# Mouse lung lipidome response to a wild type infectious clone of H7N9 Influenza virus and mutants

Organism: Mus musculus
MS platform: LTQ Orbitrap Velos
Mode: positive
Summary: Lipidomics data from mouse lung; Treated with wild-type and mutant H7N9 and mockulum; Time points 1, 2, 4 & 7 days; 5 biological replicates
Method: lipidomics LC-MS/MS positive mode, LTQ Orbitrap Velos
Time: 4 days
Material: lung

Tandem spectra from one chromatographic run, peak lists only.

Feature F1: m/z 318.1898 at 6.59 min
M/Z,RelativeIntensity %
113.1339,17
255.2424,5
273.1249,8
300.1990,15
301.1428,100

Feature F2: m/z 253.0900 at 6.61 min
M/Z,RelativeIntensity %
109.0605,5
123.1121,4
137.1494,8
151.1793,9
168.9991,5
175.0290,5
177.0493,9
193.0876,15
195.0114,42
197.1694,16
207.2094,13
209.2147,5
211.0460,39
217.1233,22
221.1079,7
225.1729,7
235.1621,100
236.2277,7

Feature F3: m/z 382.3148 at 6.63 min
M/Z,RelativeIntensity %
103.0220,100
165.1576,4
175.0900,46
257.2931,4
278.1750,5
319.2479,16
322.2063,15
323.2486,9
325.2025,10
337.2701,64
340.2022,5
347.2668,13
364.2503,65
365.3250,12

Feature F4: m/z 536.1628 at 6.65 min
M/Z,RelativeIntensity %
149.0441,55
167.0545,12
184.0722,6
221.0830,12
223.0621,11
239.0933,5
281.0497,71
299.0602,100
326.9635,5
341.0165,11
344.9745,21
359.0267,15
415.0346,46

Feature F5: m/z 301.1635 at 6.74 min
M/Z,RelativeIntensity %
109.1010,7
198.0070,4
240.2308,100
251.0316,8
283.0780,6
283.2044,5
299.1086,4

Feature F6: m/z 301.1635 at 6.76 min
M/Z,RelativeIntensity %
111.0365,5
131.1309,8
173.2039,4
184.9968,6
187.2192,4
203.1485,5
209.2184,8
213.2460,5
217.1997,8
223.0206,6
240.1959,100
241.1235,14
255.2823,24
256.2122,26
257.1509,10
258.7552,7
259.8843,4
263.3108,5
265.2570,13
269.3025,12
273.2378,15
283.1191,94
284.2158,19

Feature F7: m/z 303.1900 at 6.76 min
M/Z,RelativeIntensity %
91.0537,3
127.8448,3
159.2016,3
171.1460,3
187.1114,4
187.1415,4
187.9767,2
215.1785,3
217.9830,5
233.1161,9
236.9374,3
261.1163,3
285.1820,30
285.2206,7
292.2013,3
303.1933,100

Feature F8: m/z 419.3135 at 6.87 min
M/Z,RelativeIntensity %
71.0756,5
127.0937,49
149.0200,11
265.2401,4
275.0572,100
293.1970,36
345.1316,4
355.9628,5
361.0060,4
374.2900,6
377.2999,5
401.2220,15
402.1787,6

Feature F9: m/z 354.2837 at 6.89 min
M/Z,RelativeIntensity %
103.0654,100
175.0795,75
309.2579,8
336.4066,16
337.2546,33

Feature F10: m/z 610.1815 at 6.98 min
M/Z,RelativeIntensity %
149.0442,20
221.0833,29
239.0937,15
266.9978,6
281.0500,15
285.0085,38
299.0608,22
344.9746,6
355.0684,100
400.9827,12
415.0349,9
418.9938,8
425.3246,9

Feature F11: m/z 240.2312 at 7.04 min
M/Z,RelativeIntensity %
124.9698,11
134.0807,7
138.1844,4
140.0935,6
152.0309,5
156.1402,6
163.0849,6
169.2147,16
180.1230,14
181.1624,17
182.1610,14
183.0390,5
195.1412,100
196.1368,9
196.9881,10
198.1998,8
198.9077,18
204.1924,7
211.1049,6
212.1338,19
222.1038,88
223.1455,46

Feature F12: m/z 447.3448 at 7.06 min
M/Z,RelativeIntensity %
141.1022,73
141.9640,4
149.1136,9
289.1556,65
307.2069,45
311.2744,6
387.0445,8
389.2816,5
391.1710,45
392.1237,7
402.2995,9
403.2001,9
429.3729,30
430.2631,14
431.1357,100
431.8851,5

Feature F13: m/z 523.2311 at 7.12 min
M/Z,RelativeIntensity %
184.2042,11
223.1870,9
277.2094,7
337.3529,8
338.4069,7
352.3527,6
383.0582,7
402.2411,8
408.7106,11
409.9370,7
423.1956,8
425.1799,9
441.2788,12
447.3607,6
459.4605,24
460.2953,13
463.3983,16
465.2075,100
466.3615,10
477.5081,14
478.3154,14
479.1906,8
485.0828,9
491.3830,13
504.3069,43
505.3452,65
506.1931,9
514.0246,12

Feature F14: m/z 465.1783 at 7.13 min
M/Z,RelativeIntensity %
387.2002,64
409.1258,77
433.1750,100
433.8040,6

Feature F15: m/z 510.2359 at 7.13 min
M/Z,RelativeIntensity %
331.1293,71
369.1814,9
377.0901,50
387.1919,67
409.1162,65
433.1521,100
465.1782,64

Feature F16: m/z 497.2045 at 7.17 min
M/Z,RelativeIntensity %
196.9836,12
401.2264,45
419.1791,100
419.8442,4
441.1121,5
447.1573,25
465.1677,52
479.1748,27

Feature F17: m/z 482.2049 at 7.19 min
M/Z,RelativeIntensity %
352.3638,4
419.2287,14
422.2624,6
424.1917,4
437.3674,39
438.2516,4
450.2980,6
464.1766,25
465.1706,100

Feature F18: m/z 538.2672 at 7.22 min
M/Z,RelativeIntensity %
104.1070,10
149.0442,100
150.0424,8
151.0409,25
167.0548,16
184.0725,23
221.0833,11
223.0647,12
225.0579,8
281.0498,64
282.0507,27
283.0473,67
299.0606,86
300.0618,36
301.0576,94
328.9621,9
331.1279,10
343.0144,8
345.9776,10
346.9728,28
359.0282,8
361.0240,17
387.1918,17
416.0331,11
417.0338,75
433.1504,29
451.1612,10
465.1790,17

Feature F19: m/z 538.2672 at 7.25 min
M/Z,RelativeIntensity %
281.0473,8
282.0467,5
282.9604,13
465.1309,46
493.2901,10
505.1107,43
520.4445,24
521.1385,100

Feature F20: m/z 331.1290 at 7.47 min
M/Z,RelativeIntensity %
83.0472,11
174.9463,65
181.0108,7
227.0856,9
231.0636,41
252.9836,8
255.0266,4
275.0781,100
313.2000,6

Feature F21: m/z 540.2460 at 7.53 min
M/Z,RelativeIntensity %
181.0254,4
195.0409,6
283.1084,5
313.1191,14
369.1816,34
439.1265,63
495.1888,100

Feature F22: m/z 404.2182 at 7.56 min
M/Z,RelativeIntensity %
123.0234,5
125.1393,6
157.1158,9
169.1428,6
203.2221,11
223.0658,9
241.2313,10
246.0817,9
267.1285,9
274.2738,6
285.7990,12
299.2197,6
301.1258,7
307.6641,6
319.1204,6
320.9993,6
323.1609,10
325.2259,6
341.1817,100
344.0197,21
348.1897,9
358.3813,6
359.2773,49
361.3946,5
369.1858,7
372.2516,20
386.2950,57
387.2694,45

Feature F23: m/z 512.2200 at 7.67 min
M/Z,RelativeIntensity %
331.1291,10
332.1328,20
333.1341,40
371.1875,7
378.0933,13
379.0954,20
387.1927,7
388.1947,15
389.1974,61
410.1199,12
411.1217,22
433.1509,7
434.1558,21
435.1581,100
466.1812,10
467.1840,61

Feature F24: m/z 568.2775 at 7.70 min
M/Z,RelativeIntensity %
495.2311,100
505.4627,5
523.2178,15
550.3124,11

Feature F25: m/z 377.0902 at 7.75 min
M/Z,RelativeIntensity %
117.0096,70
147.0199,38
165.0303,14
175.0148,14
193.1001,7
241.0613,4
257.0713,42
321.0275,32
347.0796,3
359.1539,8
377.0899,100

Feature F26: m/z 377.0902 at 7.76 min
M/Z,RelativeIntensity %
146.9568,14
241.0036,8
257.0414,71
321.0496,100
331.2747,5
347.1606,17
359.2976,12

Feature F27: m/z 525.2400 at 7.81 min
M/Z,RelativeIntensity %
184.0405,7
340.3193,20
345.3822,6
353.2968,6
384.3439,7
395.3212,7
410.2857,7
420.4390,7
427.3324,9
433.3509,6
440.1194,10
462.2297,8
464.3500,9
465.2971,14
466.1916,26
467.2593,48
478.3874,6
479.3873,23
480.3070,100
480.9658,8
483.1993,9
489.1159,7
502.9898,12
506.4362,7
507.3681,72
508.4826,9
516.3741,9
517.0715,6

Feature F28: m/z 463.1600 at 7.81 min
M/Z,RelativeIntensity %
275.0065,18
351.0373,21
407.1000,100
463.1628,43

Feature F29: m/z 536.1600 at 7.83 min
M/Z,RelativeIntensity %
149.0442,44
167.0546,10
184.0724,8
221.0834,9
223.0626,10
239.0937,5
281.0500,71
299.0605,100
341.0168,9
344.9748,14
359.0271,15
415.0350,57
503.1049,10

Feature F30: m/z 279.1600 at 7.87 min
M/Z,RelativeIntensity %
123.1303,8
137.0680,8
148.9922,25
151.1385,10
165.1051,6
167.1337,6
177.1668,4
179.1601,8
181.1654,6
191.1522,6
195.0996,8
205.0482,100
209.0927,12
219.2009,4
223.1825,14
237.2538,4
243.2252,26
261.2178,55

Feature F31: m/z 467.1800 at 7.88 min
M/Z,RelativeIntensity %
117.0095,15
118.0133,4
147.0199,6
175.0146,9
176.0181,6
181.0253,8
277.0723,5
315.1227,5
322.0303,6
323.0322,8
331.1290,25
332.1325,39
333.1344,100
371.1869,13
378.0942,12
379.0953,37
389.1973,22
411.1205,4
435.1577,53
449.1740,5

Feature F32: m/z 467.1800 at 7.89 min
M/Z,RelativeIntensity %
387.1976,9
388.2346,11
389.2565,65
409.2832,4
410.1700,6
411.1737,21
433.2276,8
434.2370,11
435.2217,100

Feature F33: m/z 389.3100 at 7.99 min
M/Z,RelativeIntensity %
144.9382,5
312.2733,4
329.2032,6
330.1849,7
332.0944,29
333.0982,100

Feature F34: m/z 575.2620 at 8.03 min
M/Z,RelativeIntensity %
280.2199,13
298.3335,11
319.3659,33
369.3373,13
378.7514,13
404.7816,11
436.3934,17
445.5262,20
447.4167,15
461.2899,11
465.1632,22
477.5248,21
499.3395,20
502.5319,12
503.3001,19
508.2843,11
514.9962,23
517.4503,40
529.6997,44
530.5179,100
531.4370,11
539.4854,28
543.2792,20
545.1309,13
549.0093,16
552.6489,15
557.2682,84
558.2421,23

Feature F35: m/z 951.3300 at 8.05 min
M/Z,RelativeIntensity %
286.9871,17
345.9922,11
487.1843,95
565.2255,100
596.3479,43
599.4294,18
607.2756,23
650.6040,28
652.8793,32
679.4146,14
740.4296,13
750.2378,11
781.6061,33
811.4327,21
853.8245,31
856.0364,13
859.5031,10
864.3752,12
866.4805,37
867.3689,11
878.6921,29
885.0048,14
886.1265,26
889.7007,27
891.4971,26
907.7876,15
933.6285,98
934.5804,27

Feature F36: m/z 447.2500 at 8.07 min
M/Z,RelativeIntensity %
93.8959,12
122.9469,17
136.9989,20
155.0098,52
188.8941,16
223.0562,17
227.0097,13
229.7777,16
273.2202,73
280.8802,18
294.0819,16
311.2578,39
391.1045,90
399.8741,15
413.8732,15
447.2444,100

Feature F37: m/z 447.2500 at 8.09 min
M/Z,RelativeIntensity %
99.1318,13
141.0037,44
225.0408,4
273.1817,20
289.0313,58
307.1118,30
311.2735,28
341.1283,4
343.0560,10
387.2907,6
388.1983,7
391.1898,19
401.2982,6
402.3661,6
403.4677,4
429.0754,26
430.1094,11
431.0858,100

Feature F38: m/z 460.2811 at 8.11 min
M/Z,RelativeIntensity %
309.3654,5
337.3446,5
355.2939,6
375.2529,4
379.3220,6
387.2189,30
397.2441,34
400.1891,5
405.2275,43
415.2354,100
416.1947,12
417.3470,5
425.2780,4
428.3350,6
442.3105,27
443.3943,21

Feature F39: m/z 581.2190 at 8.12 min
M/Z,RelativeIntensity %
116.9676,29
195.0350,100
452.1671,11

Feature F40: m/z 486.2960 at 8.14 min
M/Z,RelativeIntensity %
100.1118,100
331.1292,13
387.1917,10

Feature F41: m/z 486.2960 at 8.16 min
M/Z,RelativeIntensity %
100.1023,7
315.2678,11
387.1975,100
405.3658,5
423.3328,15
441.3511,54
442.4888,5
468.3618,9
469.1938,4

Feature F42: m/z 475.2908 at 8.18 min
M/Z,RelativeIntensity %
211.0644,9
233.1884,8
254.9474,11
283.1417,11
321.3705,8
327.0805,12
354.1441,8
374.1120,7
385.1990,7
387.0277,24
388.2215,16
398.0138,17
401.3240,14
405.0478,14
411.2645,12
412.2113,36
415.1791,20
417.1052,17
417.9217,12
419.0395,23
429.2841,13
430.2205,68
431.0134,11
433.1274,11
439.0825,11
457.2064,100
458.2895,31
466.4297,14

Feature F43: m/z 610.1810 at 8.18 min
M/Z,RelativeIntensity %
115.1226,4
149.0443,17
167.0547,4
221.0833,29
239.0937,13
266.9975,5
281.0499,17
285.0085,32
299.0605,21
344.9751,6
355.0683,100
400.9837,11
415.0345,10
418.9942,8
425.1107,20
425.3236,8
481.1729,44

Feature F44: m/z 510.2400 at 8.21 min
M/Z,RelativeIntensity %
184.0723,6
331.1290,13
377.0896,8
387.1914,47
409.1156,14
433.1516,60
465.1775,100

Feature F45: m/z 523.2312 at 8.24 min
M/Z,RelativeIntensity %
104.1066,44
131.8839,6
184.0724,100
185.0763,8
193.9758,6
449.2010,10
453.7602,8
459.3224,6
467.2130,8
504.3968,6

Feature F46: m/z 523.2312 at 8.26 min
M/Z,RelativeIntensity %
184.0270,8
401.8758,4
425.4658,4
447.3942,5
460.3350,5
463.1226,8
463.8920,6
465.2133,100
467.2197,22
477.5665,4
478.3193,18
479.3026,5
491.4540,5
504.4498,34
505.3530,37
506.3088,6

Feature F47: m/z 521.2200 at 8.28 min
M/Z,RelativeIntensity %
233.0994,11
303.1602,18
360.3616,11
388.2288,12
399.8964,19
421.8076,10
423.3972,14
429.5263,16
433.1065,12
437.1466,12
447.2904,90
448.2204,29
460.1451,12
461.1944,26
462.0593,15
463.3366,30
465.1977,55
475.1682,23
476.3138,53
477.2092,13
478.1703,13
484.3227,11
485.3604,27
486.2674,12
502.6046,100
503.3688,80
504.4236,47
505.3470,16

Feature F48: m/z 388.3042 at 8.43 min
M/Z,RelativeIntensity %
85.0568,18
145.0227,26
162.9680,25
209.2151,9
221.0501,23
227.2184,7
297.1865,7
307.3159,8
311.1971,39
325.1364,35
327.9262,5
329.2471,56
330.1765,4
331.2092,29
332.1453,100
342.3565,4
343.1672,85
343.9506,6
370.3442,17
371.2206,24

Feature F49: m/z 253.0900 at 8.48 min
M/Z,RelativeIntensity %
135.1209,6
163.1662,4
177.0105,4
183.1846,5
193.1410,15
195.0894,26
207.2310,16
211.0476,30
217.0720,27
221.1204,5
225.1888,6
235.1804,100
236.0068,7

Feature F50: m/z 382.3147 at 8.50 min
M/Z,RelativeIntensity %
103.0441,100
175.0166,46
319.1696,5
337.2050,32
364.2427,28
365.1992,11

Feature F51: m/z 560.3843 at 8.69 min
M/Z,RelativeIntensity %
159.1258,5
184.0875,10
245.0887,5
263.2676,5
276.1483,5
277.3223,6
324.0857,5
355.2944,6
372.2847,7
396.9880,6
403.3163,10
439.3609,6
441.3446,6
461.3168,4
475.4523,6
479.5233,7
481.3142,6
483.9635,5
487.4545,20
497.2263,34
500.3847,10
502.4036,23
515.3845,34
524.2673,10
525.6501,12
528.3820,8
542.3666,100
543.3983,66
